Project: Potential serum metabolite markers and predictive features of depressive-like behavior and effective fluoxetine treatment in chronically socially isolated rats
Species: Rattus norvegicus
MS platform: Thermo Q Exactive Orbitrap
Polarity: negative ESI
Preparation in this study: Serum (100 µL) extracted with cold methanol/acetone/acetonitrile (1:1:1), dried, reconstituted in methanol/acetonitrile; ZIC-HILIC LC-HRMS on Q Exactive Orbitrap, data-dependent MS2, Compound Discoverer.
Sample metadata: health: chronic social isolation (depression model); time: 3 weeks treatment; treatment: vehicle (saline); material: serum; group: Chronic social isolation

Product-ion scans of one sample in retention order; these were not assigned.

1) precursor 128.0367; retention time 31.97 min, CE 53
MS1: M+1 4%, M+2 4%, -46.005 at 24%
BEGIN PEAKS
58.6820	94
59.5122	84
59.5314	83
63.8939	90
76.5112	97
83.2768	99
114.6734	100
END PEAKS

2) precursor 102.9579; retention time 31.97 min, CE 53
BEGIN PEAKS
53.0566	78
67.0109	100
82.0923	94
101.0059	90
END PEAKS

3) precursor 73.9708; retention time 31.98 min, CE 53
BEGIN PEAKS
52.6523	90
59.4975	78
59.6244	83
64.2443	97
71.0331	100
END PEAKS

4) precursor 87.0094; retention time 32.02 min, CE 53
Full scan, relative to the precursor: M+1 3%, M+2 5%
BEGIN PEAKS
54.4698	86
55.4178	87
61.1804	82
63.3459	86
69.9475	96
74.3138	89
82.3288	100
END PEAKS

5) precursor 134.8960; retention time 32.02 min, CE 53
BEGIN PEAKS
69.9264	27
99.9268	39
134.8961	100
END PEAKS

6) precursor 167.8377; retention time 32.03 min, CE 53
BEGIN PEAKS
51.8153	60
132.8687	100
143.9929	78
150.7773	89
END PEAKS

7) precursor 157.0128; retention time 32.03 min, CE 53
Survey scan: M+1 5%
BEGIN PEAKS
58.4262	84
58.7332	65
83.0602	77
124.1953	100
133.8937	86
147.3215	85
END PEAKS

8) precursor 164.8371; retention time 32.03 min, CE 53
BEGIN PEAKS
51.1353	76
56.5927	76
58.6162	90
65.3509	89
68.0006	99
74.7503	91
76.2867	96
78.2508	88
78.3520	86
80.7994	100
85.9746	86
END PEAKS

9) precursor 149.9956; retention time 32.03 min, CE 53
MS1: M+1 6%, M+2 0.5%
BEGIN PEAKS
62.1959	65
65.3332	66
67.2549	64
74.2065	70
75.4540	66
82.4098	67
91.9745	100
116.5504	65
135.8253	66
END PEAKS

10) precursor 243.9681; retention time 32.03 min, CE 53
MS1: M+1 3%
BEGIN PEAKS
71.2551	28
72.5836	30
89.6862	30
99.9268	100
201.1916	34
221.0339	35
239.4454	33
END PEAKS

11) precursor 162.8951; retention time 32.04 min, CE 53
BEGIN PEAKS
56.7744	61
57.6392	63
114.5476	93
153.8161	100
160.4706	86
END PEAKS

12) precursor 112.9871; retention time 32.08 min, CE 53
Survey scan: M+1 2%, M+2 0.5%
BEGIN PEAKS
50.5423	17
51.4611	18
53.4568	17
55.2950	17
68.9957	100
70.0832	17
88.3600	21
94.4704	19
END PEAKS

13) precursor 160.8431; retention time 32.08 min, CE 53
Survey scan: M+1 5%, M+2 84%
BEGIN PEAKS
79.8878	52
129.1009	51
148.8515	51
160.8440	100
END PEAKS

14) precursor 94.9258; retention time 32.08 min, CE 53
BEGIN PEAKS
70.3484	100
END PEAKS

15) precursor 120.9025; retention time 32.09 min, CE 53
BEGIN PEAKS
71.0978	91
73.0729	100
91.9737	99
99.0874	83
END PEAKS

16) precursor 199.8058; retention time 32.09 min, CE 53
BEGIN PEAKS
50.7878	64
64.6528	65
77.0566	79
82.1854	60
109.3643	69
133.7128	65
164.8373	100
END PEAKS

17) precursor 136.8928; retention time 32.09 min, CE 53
BEGIN PEAKS
56.0327	56
91.9748	100
93.0355	85
END PEAKS

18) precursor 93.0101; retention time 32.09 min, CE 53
BEGIN PEAKS
62.3744	54
65.0145	85
68.6865	54
70.1464	65
74.8915	61
93.0104	100
END PEAKS

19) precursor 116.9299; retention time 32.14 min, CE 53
BEGIN PEAKS
50.2500	23
63.0423	28
63.8145	25
83.4967	29
99.9271	100
116.9298	68
END PEAKS

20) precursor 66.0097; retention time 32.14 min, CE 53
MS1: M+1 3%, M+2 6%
BEGIN PEAKS
53.9305	5
55.7017	5
66.0098	100
END PEAKS

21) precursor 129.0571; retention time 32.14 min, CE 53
BEGIN PEAKS
50.9048	58
56.8652	69
62.5656	75
84.9437	100
115.0736	85
END PEAKS

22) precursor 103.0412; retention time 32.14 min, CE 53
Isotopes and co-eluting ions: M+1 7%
BEGIN PEAKS
58.1066	100
67.5898	90
67.6515	83
72.3405	89
78.1702	86
END PEAKS

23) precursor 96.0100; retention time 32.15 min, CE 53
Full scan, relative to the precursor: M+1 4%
BEGIN PEAKS
50.0033	37
63.4046	42
68.0141	100
69.8559	53
72.1719	47
74.8950	41
81.4478	46
END PEAKS

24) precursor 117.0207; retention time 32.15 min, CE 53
BEGIN PEAKS
57.2152	15
91.9752	32
99.9268	100
109.6581	20
110.4058	17
END PEAKS

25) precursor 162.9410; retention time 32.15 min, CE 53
BEGIN PEAKS
66.4462	80
78.5234	76
107.4056	100
117.8299	81
END PEAKS

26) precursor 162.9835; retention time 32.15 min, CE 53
BEGIN PEAKS
51.3151	74
54.6522	74
55.5498	74
63.6556	81
66.3173	81
73.4836	84
76.4008	79
104.9055	88
105.1709	95
120.9894	92
131.3455	89
154.5222	92
158.5954	100
END PEAKS

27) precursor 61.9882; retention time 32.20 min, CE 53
BEGIN PEAKS
61.9884	100
END PEAKS

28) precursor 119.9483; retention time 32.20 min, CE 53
BEGIN PEAKS
54.2057	6
56.4999	6
61.9883	100
END PEAKS

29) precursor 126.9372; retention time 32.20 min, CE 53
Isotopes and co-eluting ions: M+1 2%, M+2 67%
BEGIN PEAKS
82.9463	100
84.5272	63
91.8854	57
91.9757	88
97.5956	62
END PEAKS

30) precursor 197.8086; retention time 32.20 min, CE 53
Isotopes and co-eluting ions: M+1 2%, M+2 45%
BEGIN PEAKS
62.5461	47
77.6483	56
162.8401	100
197.8085	88
END PEAKS

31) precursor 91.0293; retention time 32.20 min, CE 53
BEGIN PEAKS
56.1612	79
59.5925	94
60.6151	86
81.4119	100
END PEAKS

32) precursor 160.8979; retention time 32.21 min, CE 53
BEGIN PEAKS
73.6734	77
91.9748	100
94.8766	98
134.5365	78
139.2883	83
END PEAKS

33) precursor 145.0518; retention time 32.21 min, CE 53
BEGIN PEAKS
52.1356	73
52.2978	74
53.1316	74
67.8355	78
68.6498	76
75.9581	72
79.7866	81
91.9760	100
133.9697	89
138.2370	86
END PEAKS

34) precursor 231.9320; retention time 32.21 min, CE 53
BEGIN PEAKS
58.0137	79
117.8365	94
180.8607	96
189.2174	100
END PEAKS

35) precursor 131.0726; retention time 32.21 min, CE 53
BEGIN PEAKS
54.2065	100
56.6092	92
62.7965	92
END PEAKS

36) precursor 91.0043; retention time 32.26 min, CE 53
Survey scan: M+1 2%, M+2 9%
BEGIN PEAKS
61.0113	100
65.1633	91
68.2417	97
68.6627	89
71.1588	89
79.8648	95
86.9963	92
END PEAKS

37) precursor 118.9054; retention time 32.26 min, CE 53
BEGIN PEAKS
50.4794	74
56.0964	81
60.7142	77
62.6618	62
72.4185	77
88.4269	69
90.6720	75
90.7320	78
91.0759	71
92.1220	100
93.6137	79
94.3068	75
95.3443	74
END PEAKS

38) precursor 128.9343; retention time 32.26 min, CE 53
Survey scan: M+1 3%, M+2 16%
BEGIN PEAKS
50.6409	54
58.5662	57
70.1154	55
77.0926	65
83.5657	56
84.9436	100
85.4616	64
99.5426	61
123.4450	61
END PEAKS

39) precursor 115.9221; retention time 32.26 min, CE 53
BEGIN PEAKS
50.0849	85
52.5359	88
71.3623	100
81.5755	86
113.0811	94
END PEAKS

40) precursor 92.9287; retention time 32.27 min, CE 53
BEGIN PEAKS
53.6191	49
64.3441	55
65.0144	100
67.5986	51
75.8716	49
89.8321	61
END PEAKS

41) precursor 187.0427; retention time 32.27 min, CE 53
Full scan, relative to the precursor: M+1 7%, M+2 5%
BEGIN PEAKS
51.0233	52
58.9807	58
75.0417	59
79.0374	48
98.0301	53
115.0222	84
121.0111	59
187.0428	100
END PEAKS

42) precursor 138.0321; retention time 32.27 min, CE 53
BEGIN PEAKS
51.6312	50
61.9472	58
70.6859	58
85.9950	67
91.9734	100
96.6917	58
115.3276	57
END PEAKS

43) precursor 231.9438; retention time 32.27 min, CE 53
BEGIN PEAKS
61.9881	100
66.9182	56
78.5934	46
79.4636	48
81.1364	52
END PEAKS

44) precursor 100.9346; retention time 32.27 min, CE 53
BEGIN PEAKS
57.1946	69
58.1000	76
59.3397	74
72.7702	72
82.1009	90
100.9345	100
END PEAKS

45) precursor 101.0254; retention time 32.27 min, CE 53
BEGIN PEAKS
75.6410	100
99.2589	99
END PEAKS

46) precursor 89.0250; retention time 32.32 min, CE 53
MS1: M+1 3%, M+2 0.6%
BEGIN PEAKS
71.0140	4
72.9293	1
87.2434	1
89.0251	100
END PEAKS

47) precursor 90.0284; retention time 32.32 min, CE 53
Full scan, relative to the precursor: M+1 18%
BEGIN PEAKS
51.9694	14
54.3272	18
59.1042	15
61.1286	14
62.2348	19
69.4260	16
73.4321	19
76.9828	17
83.3380	15
88.1631	15
90.0284	100
END PEAKS

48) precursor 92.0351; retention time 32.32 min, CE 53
BEGIN PEAKS
63.3151	30
67.8853	33
68.6039	34
73.4108	35
89.5132	34
92.0354	100
END PEAKS

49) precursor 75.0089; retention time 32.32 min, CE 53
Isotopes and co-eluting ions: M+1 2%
BEGIN PEAKS
57.7872	35
68.4602	40
75.0088	100
END PEAKS

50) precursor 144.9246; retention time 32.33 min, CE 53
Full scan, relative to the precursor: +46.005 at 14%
BEGIN PEAKS
83.7603	85
88.4079	85
112.7623	100
END PEAKS

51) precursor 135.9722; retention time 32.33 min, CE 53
BEGIN PEAKS
70.9781	77
96.1790	66
100.0884	76
135.9721	100
END PEAKS

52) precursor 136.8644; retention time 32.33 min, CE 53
BEGIN PEAKS
91.9748	95
117.0361	100
127.9192	89
END PEAKS

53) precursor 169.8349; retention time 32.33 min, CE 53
BEGIN PEAKS
53.1106	25
58.3961	26
69.7437	29
76.5913	29
82.3076	30
84.5848	33
134.8666	100
145.0988	32
END PEAKS

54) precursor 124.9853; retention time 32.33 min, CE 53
BEGIN PEAKS
60.7662	81
61.2793	86
71.5991	89
80.0215	80
86.9247	100
97.2459	89
END PEAKS

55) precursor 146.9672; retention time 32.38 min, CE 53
BEGIN PEAKS
61.9883	100
END PEAKS

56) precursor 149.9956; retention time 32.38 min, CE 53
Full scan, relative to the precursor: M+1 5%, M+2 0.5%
BEGIN PEAKS
69.9316	54
75.0540	54
106.0058	72
111.9771	61
149.9960	100
END PEAKS

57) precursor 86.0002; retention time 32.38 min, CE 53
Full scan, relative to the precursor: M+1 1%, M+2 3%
BEGIN PEAKS
51.8296	29
86.0003	100
END PEAKS

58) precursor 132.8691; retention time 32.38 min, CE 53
BEGIN PEAKS
50.2683	20
67.0970	19
103.5521	21
122.1448	23
132.8692	100
END PEAKS

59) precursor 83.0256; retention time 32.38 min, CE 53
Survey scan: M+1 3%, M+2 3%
BEGIN PEAKS
50.4313	29
52.5745	35
52.8400	37
70.7716	40
83.0256	100
END PEAKS

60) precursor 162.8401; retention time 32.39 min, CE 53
BEGIN PEAKS
61.9880	100
70.1749	51
70.6054	52
82.1806	59
102.9214	65
121.6093	52
124.1950	60
136.2107	58
155.2882	54
END PEAKS

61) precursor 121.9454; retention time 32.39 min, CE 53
BEGIN PEAKS
52.4514	19
56.1736	20
60.8864	19
61.9883	100
62.0215	22
99.7276	21
111.7101	22
END PEAKS

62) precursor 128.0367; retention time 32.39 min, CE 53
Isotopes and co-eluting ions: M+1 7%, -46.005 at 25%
BEGIN PEAKS
51.3133	50
52.6851	66
52.7633	59
70.0152	61
72.8396	58
74.2409	61
77.3689	60
101.1223	72
128.0365	100
END PEAKS

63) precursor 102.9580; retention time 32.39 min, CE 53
BEGIN PEAKS
51.1491	100
51.3325	81
67.6292	97
84.0832	94
90.3580	95
END PEAKS

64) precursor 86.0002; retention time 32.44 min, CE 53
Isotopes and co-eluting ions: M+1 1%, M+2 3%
BEGIN PEAKS
54.0769	88
57.7689	88
61.4054	90
77.4769	100
83.0078	95
END PEAKS

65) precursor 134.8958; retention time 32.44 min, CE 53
BEGIN PEAKS
99.9270	33
130.9657	27
134.8959	100
END PEAKS

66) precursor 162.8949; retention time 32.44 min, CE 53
BEGIN PEAKS
56.5045	73
64.1533	100
123.2942	78
149.4564	92
END PEAKS

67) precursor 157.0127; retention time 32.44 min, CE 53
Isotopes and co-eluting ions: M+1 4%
BEGIN PEAKS
52.7617	72
97.1822	89
144.8276	100
146.4100	96
154.5785	89
END PEAKS

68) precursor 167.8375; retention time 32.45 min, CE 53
BEGIN PEAKS
54.0476	28
63.2925	36
68.5915	35
77.3564	38
81.4158	37
93.7515	39
109.2621	41
128.0552	40
132.8695	100
END PEAKS

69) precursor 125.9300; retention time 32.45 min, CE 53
BEGIN PEAKS
53.4836	98
64.2718	88
65.1576	88
68.7886	92
74.6211	87
80.4078	90
121.1259	100
END PEAKS

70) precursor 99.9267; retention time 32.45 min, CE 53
BEGIN PEAKS
52.1946	82
77.3511	98
78.5708	94
88.3590	92
97.6614	94
98.1536	92
99.9264	100
END PEAKS

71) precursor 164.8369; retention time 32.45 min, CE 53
BEGIN PEAKS
62.5372	100
89.9162	91
END PEAKS

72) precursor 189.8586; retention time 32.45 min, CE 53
BEGIN PEAKS
51.8867	51
84.3985	69
91.9742	100
140.4692	75
173.6424	81
END PEAKS

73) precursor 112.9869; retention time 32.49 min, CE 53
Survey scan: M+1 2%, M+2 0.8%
BEGIN PEAKS
54.1866	16
68.9957	100
70.6779	18
83.8923	19
84.3696	21
85.1098	17
END PEAKS

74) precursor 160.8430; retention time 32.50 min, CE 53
BEGIN PEAKS
86.0384	52
140.9145	59
141.0349	63
160.8438	100
END PEAKS

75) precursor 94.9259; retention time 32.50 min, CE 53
BEGIN PEAKS
64.9462	79
65.7150	89
69.1700	100
END PEAKS

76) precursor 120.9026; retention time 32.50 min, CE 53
BEGIN PEAKS
56.1248	65
58.8841	55
71.1344	57
91.9738	100
END PEAKS

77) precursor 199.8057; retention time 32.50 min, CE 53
BEGIN PEAKS
57.2255	66
58.5795	86
64.1576	83
89.4981	74
89.6411	69
93.3346	73
97.3345	69
106.8882	82
111.5794	73
164.8372	100
END PEAKS

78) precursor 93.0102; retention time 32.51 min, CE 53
BEGIN PEAKS
54.5948	84
57.2073	74
93.0102	100
END PEAKS

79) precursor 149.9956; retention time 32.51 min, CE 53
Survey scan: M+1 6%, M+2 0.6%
BEGIN PEAKS
50.4765	80
65.2647	90
70.8524	90
82.3504	95
86.5057	100
88.2221	94
107.4515	95
END PEAKS

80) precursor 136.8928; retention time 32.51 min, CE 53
BEGIN PEAKS
59.2055	67
60.2780	69
69.7958	96
121.8017	86
130.4143	80
136.8935	100
END PEAKS

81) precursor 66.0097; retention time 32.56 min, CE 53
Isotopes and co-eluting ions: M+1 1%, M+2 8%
BEGIN PEAKS
61.8160	5
66.0097	100
END PEAKS

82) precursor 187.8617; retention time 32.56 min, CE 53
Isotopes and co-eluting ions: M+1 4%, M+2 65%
BEGIN PEAKS
54.0059	31
61.9882	100
86.9844	43
141.8688	82
END PEAKS

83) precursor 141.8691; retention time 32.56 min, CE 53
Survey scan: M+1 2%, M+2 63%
BEGIN PEAKS
61.8525	94
104.1948	100
END PEAKS

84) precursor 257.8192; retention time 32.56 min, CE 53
BEGIN PEAKS
60.8724	55
70.1588	54
91.9753	100
179.9430	60
184.5590	66
END PEAKS

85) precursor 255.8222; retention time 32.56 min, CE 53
BEGIN PEAKS
97.6669	40
146.7097	42
156.0694	42
177.6534	44
187.6119	48
219.8455	100
END PEAKS

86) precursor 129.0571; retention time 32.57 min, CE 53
BEGIN PEAKS
51.2720	99
58.9080	89
70.0436	91
74.7551	90
83.2715	95
104.3773	100
END PEAKS

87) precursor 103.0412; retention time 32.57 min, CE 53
BEGIN PEAKS
50.2110	89
51.4554	79
51.9808	74
61.7438	72
61.7645	78
87.8869	100
END PEAKS

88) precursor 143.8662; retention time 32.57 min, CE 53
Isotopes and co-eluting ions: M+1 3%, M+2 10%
BEGIN PEAKS
53.8034	70
64.9254	79
66.8648	85
111.0558	89
129.5931	87
132.6064	100
END PEAKS

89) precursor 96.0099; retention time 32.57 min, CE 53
BEGIN PEAKS
54.6607	36
54.7342	37
57.1415	39
68.0141	100
77.6717	38
89.5476	44
END PEAKS

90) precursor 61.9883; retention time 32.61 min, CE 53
BEGIN PEAKS
61.9883	100
END PEAKS

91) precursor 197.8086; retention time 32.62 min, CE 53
BEGIN PEAKS
59.9206	14
70.9400	15
124.0102	16
140.9850	18
160.8434	27
162.8408	100
197.8096	30
END PEAKS
